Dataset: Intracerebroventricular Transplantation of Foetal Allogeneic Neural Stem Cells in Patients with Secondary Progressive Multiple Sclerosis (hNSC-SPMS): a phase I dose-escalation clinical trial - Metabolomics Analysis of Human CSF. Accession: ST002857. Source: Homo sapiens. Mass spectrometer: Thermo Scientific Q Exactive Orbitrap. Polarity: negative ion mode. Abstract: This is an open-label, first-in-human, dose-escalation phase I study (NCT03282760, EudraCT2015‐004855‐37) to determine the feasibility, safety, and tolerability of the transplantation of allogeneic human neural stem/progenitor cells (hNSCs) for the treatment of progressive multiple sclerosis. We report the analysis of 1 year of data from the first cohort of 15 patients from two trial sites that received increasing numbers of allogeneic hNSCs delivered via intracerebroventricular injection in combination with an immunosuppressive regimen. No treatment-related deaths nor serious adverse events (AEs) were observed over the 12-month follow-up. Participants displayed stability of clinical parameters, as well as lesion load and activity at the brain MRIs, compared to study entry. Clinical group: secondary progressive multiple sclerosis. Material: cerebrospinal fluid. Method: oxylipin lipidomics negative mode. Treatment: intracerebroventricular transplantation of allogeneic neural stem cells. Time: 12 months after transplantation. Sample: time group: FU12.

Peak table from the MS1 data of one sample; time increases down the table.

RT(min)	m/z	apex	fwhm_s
0.07	224.140	2.2e4	5
0.08	266.151	2.2e4	17
0.08	243.160	2.0e4	6
0.10	300.005	2.2e4	3
0.10	216.114	2.1e4	2
0.12	216.089	2.3e4	4
0.12	162.838	2.2e4	14
0.12	169.086	2.1e4	7
0.12	142.061	2.0e4	11
0.13	146.922	1.3e5	7
0.13	359.084	2.2e4	7
0.15	240.064	5.3e4	25
0.15	156.077	2.5e4	10
0.15	160.841	2.2e4	3
0.15	121.059	2.3e4	6
0.15	166.923	2.0e4	3
0.16	230.955	2.1e4	8
0.17	216.967	2.1e4	7
0.17	180.113	2.1e4	6
0.17	155.902	2.0e4	16
0.17	261.851	2.0e4	3
0.17	300.005	2.0e4	3
0.18	138.074	2.2e4	11
0.19	223.375	2.5e4	2
0.19	239.444	2.2e4	2
0.19	221.129	2.1e4	9
0.19	227.140	2.1e4	6
0.19	246.125	2.3e4	8
0.23	167.045	2.5e4	4
0.23	285.927	2.2e4	9
0.23	171.113	2.0e4	5
0.24	146.922	1.2e5	5
0.24	327.974	2.1e4	2
0.24	264.135	2.0e4	7
0.24	260.115	2.5e4	6
0.24	172.097	2.4e4	13
0.24	263.866	2.2e4	6
0.26	267.072	2.4e4	16
0.26	228.089	2.0e4	3
0.26	125.898	2.0e4	4
0.27	304.915	2.4e4	12
0.27	207.125	2.1e4	5
0.28	266.865	2.3e4	3
0.28	177.103	2.8e4	8
0.28	263.152	2.0e4	9
0.30	156.077	2.0e4	3
0.30	169.086	2.1e4	12
0.32	281.968	2.4e4	11
0.32	215.129	2.1e4	10
0.32	180.113	2.0e4	6
0.34	250.120	2.3e4	21
0.34	146.922	1.2e5	13
0.34	232.120	2.6e4	22
0.34	283.264	2.3e4	16
0.34	327.974	2.2e4	7
0.34	181.918	2.2e4	7
0.36	218.104	2.7e4	20
0.36	104.927	2.2e4	20
0.36	171.933	2.0e4	10
0.37	121.059	2.9e4	15
0.37	248.115	2.3e4	10
0.38	140.045	1.1e5	15
0.38	138.030	6.3e4	13
0.38	200.057	2.9e4	8
0.38	256.120	2.6e4	16
0.38	158.046	2.5e4	9
0.38	135.030	2.4e4	3
0.39	186.078	5.8e4	17
0.39	216.089	5.7e4	16
0.39	163.050	3.7e4	20
0.39	167.057	2.8e4	10
0.39	223.375	2.7e4	2
0.39	160.062	2.7e4	12
0.39	171.067	1.3e5	18
0.39	144.056	9.9e4	21
0.39	129.029	3.2e4	20
0.39	195.088	3.0e4	24
0.39	200.093	2.9e4	25
0.39	147.030	2.9e4	11
0.39	218.068	2.7e4	8
0.39	159.056	2.4e4	3
0.39	225.089	2.4e4	9
0.39	249.099	2.3e4	10
0.39	255.100	2.3e4	7
0.40	163.062	2.2e5	17
0.40	175.062	1.5e5	17
0.40	137.035	1.4e5	16
0.40	164.046	1.3e5	12
0.40	187.062	1.1e5	16
0.40	150.030	6.9e4	12
0.40	217.073	4.2e4	12
0.40	204.089	3.7e4	16
0.40	232.084	3.4e4	10
0.40	237.099	3.3e4	28
0.40	184.062	3.0e4	11
0.40	205.962	2.9e4	23
0.40	177.041	2.8e4	9
0.40	176.057	2.5e4	6
0.40	209.067	2.5e4	8
0.40	196.062	2.2e4	10
0.40	206.068	2.2e4	5
0.40	132.019	2.2e4	7
0.40	155.035	2.2e4	10
0.40	145.040	2.2e4	9
0.40	135.038	2.1e4	7
0.40	162.078	2.1e4	8
0.40	197.083	2.0e4	8
0.41	133.051	1.2e5	21
0.41	146.035	8.8e4	16
0.41	205.073	7.0e4	12
0.41	193.072	6.6e4	17
0.41	126.030	6.3e4	17
0.41	190.062	5.5e4	15
0.41	162.030	3.4e4	10
0.41	181.072	3.0e4	13
0.41	246.100	2.9e4	11
0.41	226.073	2.5e4	8
0.41	170.056	2.5e4	8
0.41	140.034	2.3e4	17
0.41	139.907	2.3e4	7
0.41	139.061	2.3e4	8
0.41	120.019	4.8e4	17
0.41	188.057	3.7e4	10
0.41	231.088	3.6e4	25
0.41	168.041	3.6e4	12
0.41	244.084	2.7e4	8
0.41	212.094	2.6e4	10
0.41	235.083	2.3e4	8
0.41	243.100	2.2e4	7
0.41	202.062	2.0e4	5
0.42	160.051	1.3e5	17
0.42	123.019	7.0e4	12
0.42	214.073	5.3e4	16
0.42	228.089	4.4e4	16
0.42	198.078	4.1e4	13
0.42	160.975	2.3e4	7
0.42	223.083	2.1e4	7
0.43	142.040	4.6e4	21
0.43	158.035	4.4e4	16
0.43	213.078	3.7e4	15
0.43	153.030	3.0e4	9
0.43	220.084	2.9e4	10
0.43	185.046	2.6e4	8
0.43	122.035	3.1e5	16
0.43	134.035	2.9e5	20
0.43	136.050	2.8e5	19
0.43	119.034	2.5e5	11
0.43	118.040	1.2e5	19
0.43	189.078	1.2e5	19
0.43	111.019	1.1e5	15
0.43	173.046	7.0e4	16
0.43	149.035	5.3e4	13
0.43	207.088	4.5e4	29
0.43	190.073	4.4e4	16
0.43	182.056	3.8e4	10
0.43	135.029	3.3e4	10
0.43	167.045	3.2e4	15
0.43	169.051	2.9e4	10
0.43	174.077	2.9e4	29
0.43	180.041	2.8e4	7
0.43	210.078	2.7e4	11
0.43	240.089	2.7e4	8
0.43	126.018	2.7e4	10
0.43	221.068	2.5e4	7
0.43	156.041	2.2e4	6
0.43	189.041	2.0e4	5
0.44	145.051	1.7e5	19
0.44	121.051	1.7e5	19
0.44	107.035	1.5e5	16
0.44	157.051	1.3e5	18
0.44	119.024	1.2e5	17
0.44	152.046	1.1e5	16
0.44	166.061	1.1e5	19
0.44	177.077	1.1e5	25
0.44	149.046	1.0e5	16
0.44	178.061	1.0e5	17
0.44	113.034	9.7e4	14
0.44	202.073	7.7e4	12
0.44	141.029	7.1e4	11
0.44	172.062	5.9e4	16
0.44	176.046	5.4e4	14
0.44	172.051	4.5e4	12
0.44	135.019	4.3e4	11
0.44	137.046	4.2e4	15
0.44	199.062	4.1e4	13
0.44	116.034	3.6e4	17
0.44	143.035	2.5e4	11
0.44	184.072	2.4e4	10
0.44	230.068	2.1e4	4
0.44	104.927	2.0e4	3
0.44	131.035	1.6e5	28
0.44	203.057	3.8e4	11
0.44	158.071	3.7e4	25
0.44	194.056	3.3e4	10
0.44	159.030	2.7e4	9
0.44	161.972	2.5e4	10
0.44	241.084	2.3e4	10
0.44	128.071	2.1e4	5
0.45	201.078	7.6e4	17
0.45	156.056	5.6e4	18
0.45	213.088	2.6e4	16
0.45	229.069	2.4e4	3
0.45	159.056	2.1e4	5
0.45	229.084	2.0e4	8
0.45	123.066	2.0e4	3
0.46	196.072	3.1e4	22
0.46	186.067	3.0e4	17
0.46	208.072	2.8e4	13
0.46	234.099	2.4e4	10
0.46	219.088	5.4e4	26
0.46	115.029	2.7e4	13
0.46	149.054	2.6e4	12
0.46	272.116	2.5e4	8
0.46	137.054	2.3e4	8
0.47	127.039	3.5e4	26
0.47	164.956	2.2e4	5
0.47	567.088	2.1e4	2
0.48	251.115	3.4e4	25
0.48	181.061	3.1e4	22
0.48	260.115	2.8e4	15
0.48	140.058	2.1e4	4
0.48	160.087	2.0e4	3
0.48	259.999	2.4e4	9
0.49	108.055	2.9e4	29
0.49	122.071	2.8e4	29
0.49	215.053	2.4e4	12
0.49	122.060	2.3e4	4
0.49	132.066	2.1e4	4
0.50	146.081	2.9e4	8
0.50	199.072	2.4e4	9
0.50	200.082	2.3e4	13
0.50	243.125	2.3e4	5
0.50	219.125	2.1e4	6
0.50	187.072	2.0e4	10
0.50	261.914	2.7e4	6
0.50	281.950	2.6e4	2
0.50	263.115	2.5e4	15
0.50	103.014	2.3e4	3
0.50	249.136	2.3e4	6
0.51	584.139	2.2e4	2
0.52	143.938	2.0e4	8
0.53	135.066	2.9e4	28
0.53	261.047	3.0e4	3
0.54	290.934	1.4e5	3
0.54	275.063	5.0e4	3
0.54	260.918	4.8e4	5
0.54	260.942	4.6e4	3
0.54	149.950	4.5e4	3
0.54	302.914	4.0e4	2
0.54	220.924	3.7e4	2
0.54	531.089	3.5e4	2
0.54	271.957	3.3e4	2
0.54	296.877	3.0e4	2
0.55	132.980	2.9e5	4
0.55	276.914	2.4e5	4
0.55	164.934	1.8e5	4
0.55	418.889	1.8e5	3
0.55	129.003	1.5e5	4
0.55	302.930	9.5e4	3
0.55	421.888	9.4e4	3
0.55	458.869	8.9e4	2
0.55	139.983	8.4e4	4
0.55	516.897	8.2e4	2
0.55	294.880	8.0e4	3
0.55	224.031	7.5e4	2
0.55	473.926	7.2e4	2
0.55	286.957	6.3e4	3
0.55	308.905	6.2e4	3
0.55	157.999	6.2e4	3
0.55	596.010	6.0e4	4
0.55	235.922	5.9e4	3
0.55	434.867	5.4e4	2
0.55	200.989	5.3e4	4
0.55	459.871	5.0e4	3
0.55	308.886	4.9e4	3
0.55	305.927	4.8e4	3
0.55	280.913	4.7e4	3
0.55	266.885	4.6e4	3
0.55	247.911	4.5e4	3
0.55	197.005	4.4e4	3
0.55	122.951	4.1e4	3
0.55	344.889	3.8e4	2
0.55	230.909	3.7e4	3
0.55	153.999	3.6e4	3
0.55	187.009	3.4e4	3
0.55	127.983	3.3e4	2
0.55	680.058	3.2e4	4
0.55	393.893	3.2e4	2
0.55	670.029	2.8e4	2
0.55	286.975	2.7e4	2
0.55	136.939	1.5e5	4
0.55	120.954	1.1e5	4
0.55	232.923	1.1e5	4
0.55	360.942	8.2e4	2
0.55	256.964	8.1e4	3
0.55	294.946	7.8e4	3
0.55	422.887	6.1e4	2
0.55	248.919	5.7e4	3
0.55	314.970	5.5e4	3
0.55	460.868	4.9e4	2
0.55	310.986	4.7e4	2
0.55	146.969	4.5e4	3
0.55	470.904	4.4e4	3
0.55	116.985	4.3e4	4
0.55	330.949	4.1e4	2
0.55	421.837	3.8e4	2
0.55	309.905	3.8e4	3
0.55	265.877	3.5e4	3
0.55	534.869	3.4e4	2
0.55	258.979	3.3e4	2
0.55	218.966	3.3e4	3
0.55	316.894	3.2e4	2
0.55	260.951	2.9e4	2
0.55	313.922	2.9e4	2
0.56	114.987	2.6e5	5
0.56	307.907	1.8e5	4
0.56	500.920	1.8e5	2
0.56	389.887	1.7e5	3
0.56	358.945	1.7e5	3
0.56	255.980	1.3e5	3
0.56	472.925	1.2e5	2
0.56	216.969	1.2e5	3
0.56	502.918	1.2e5	2
0.56	276.954	1.1e5	3
0.56	155.978	1.1e5	4
0.56	164.944	1.1e5	4
0.56	501.921	1.0e5	2
0.56	278.925	1.0e5	3
0.56	474.922	9.1e4	2
0.56	126.988	8.9e4	3
0.56	289.949	7.7e4	3
0.56	398.976	7.7e4	3
0.56	234.935	7.5e4	3
0.56	359.945	7.0e4	3
0.56	243.980	6.9e4	3
0.56	330.976	6.8e4	3
0.56	253.964	6.5e4	3
0.56	606.039	6.2e4	5
0.56	154.983	6.1e4	4
0.56	426.919	6.1e4	2
0.56	316.985	6.1e4	2
0.56	361.892	6.1e4	2
0.56	331.001	5.8e4	2
0.56	369.960	5.3e4	2
0.56	390.934	5.2e4	2
0.56	503.867	5.2e4	2
0.56	297.878	5.2e4	3
0.56	376.910	4.9e4	2
0.56	300.973	4.5e4	3
0.56	427.920	4.4e4	2
0.56	498.940	4.3e4	2
0.56	236.932	4.1e4	3
0.56	401.951	4.0e4	3
0.56	391.884	3.5e4	2
0.56	219.018	3.3e4	2
0.56	311.970	3.3e4	2
0.56	205.002	3.2e4	3
0.56	378.907	3.0e4	2
0.56	148.949	2.9e5	4
0.56	284.995	2.9e5	4
0.56	131.983	2.8e5	4
0.56	322.942	2.4e5	3
0.56	217.020	1.9e5	4
0.56	384.960	1.8e5	3
0.56	278.915	1.4e5	3
0.56	420.889	1.0e5	3
0.56	184.903	9.9e4	4
0.56	269.959	9.4e4	3
0.56	208.961	9.3e4	4
0.56	263.917	8.8e4	3
0.56	529.091	8.0e4	4
0.56	390.917	7.5e4	2
0.56	231.916	7.4e4	3
0.56	102.987	6.8e4	4
0.56	172.015	5.8e4	3
0.56	143.019	5.4e4	3
0.56	298.884	5.3e4	2
0.56	175.968	5.0e4	4
0.56	216.995	5.0e4	4
0.56	461.868	4.9e4	2
0.56	131.986	4.4e4	3
0.56	416.910	4.2e4	2
0.56	423.886	4.0e4	2
0.56	229.020	3.9e4	3
0.56	243.036	3.8e4	3
0.56	168.998	3.8e4	3
0.56	200.005	3.7e4	3
0.56	643.072	3.7e4	2
0.56	266.925	3.4e4	2
0.56	598.007	3.3e4	4
0.56	400.973	3.3e4	1
0.57	203.004	1.9e5	4
0.57	150.946	1.2e5	4
0.57	426.932	1.1e5	3
0.57	239.115	8.1e4	3
0.57	173.012	6.4e4	3
0.57	279.912	5.9e4	4
0.57	142.983	5.0e4	3
0.57	540.914	3.9e4	2
0.58	340.946	3.1e5	2
